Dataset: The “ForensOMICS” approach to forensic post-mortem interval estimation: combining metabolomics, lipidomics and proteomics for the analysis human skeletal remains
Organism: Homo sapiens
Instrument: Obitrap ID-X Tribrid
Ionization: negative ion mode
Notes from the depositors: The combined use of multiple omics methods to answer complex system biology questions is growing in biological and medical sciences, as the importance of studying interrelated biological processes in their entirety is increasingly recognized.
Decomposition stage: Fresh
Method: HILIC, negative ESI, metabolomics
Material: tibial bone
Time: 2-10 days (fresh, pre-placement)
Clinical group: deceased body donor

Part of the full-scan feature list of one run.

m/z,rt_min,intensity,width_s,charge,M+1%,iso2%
607.324,7.19,3.7e4,16,-,-,-
566.900,7.19,3.4e4,17,-,-,-
708.824,7.19,2.9e4,11,-,-,-
374.905,7.20,6.6e4,32,-,-,-
822.611,7.20,4.9e4,16,-,-,-
796.594,7.20,4.0e4,25,-,-,-
640.837,7.20,3.4e4,16,-,-,-
831.559,7.20,3.4e4,8,-,-,-
871.660,7.20,3.2e4,5,-,-,-
445.258,7.21,1.2e5,71,-,-,-
675.387,7.21,8.4e4,56,1,60,-
913.633,7.21,3.8e4,5,1,82,-
667.513,7.21,3.2e4,6,-,-,-
772.374,7.22,1.0e5,14,1,73,-
730.327,7.22,6.7e4,15,1,60,-
683.311,7.22,3.7e4,25,-,-,-
757.557,7.23,3.2e4,6,-,-,-
700.410,7.23,3.2e4,58,-,-,-
1029.681,7.24,5.2e4,9,1,59,-
905.657,7.25,5.2e4,6,1,62,-
612.518,7.25,3.0e4,4,-,-,-
680.474,7.26,3.8e4,4,-,-,-
522.486,7.26,3.1e4,4,-,-,-
920.599,7.26,3.0e4,15,-,-,-
607.503,7.27,1.0e5,5,1,45,-
604.411,7.27,2.9e4,6,-,-,-
861.604,7.28,5.4e4,10,-,-,-
631.345,7.28,4.3e4,34,-,-,-
421.278,7.28,4.0e4,19,-,-,-
761.516,7.28,3.4e4,4,-,-,-
634.470,7.28,3.0e4,5,-,-,-
808.633,7.29,1.1e5,7,-,-,-
649.370,7.29,5.7e4,54,-,-,-
862.606,7.29,5.2e4,6,-,-,-
844.412,7.29,4.5e4,14,-,-,-
662.500,7.29,3.8e4,5,1,48,-
712.480,7.30,1.2e5,5,1,54,-
483.326,7.30,1.1e5,33,-,-,-
666.490,7.30,8.7e4,5,1,47,-
637.513,7.30,4.4e4,6,-,-,-
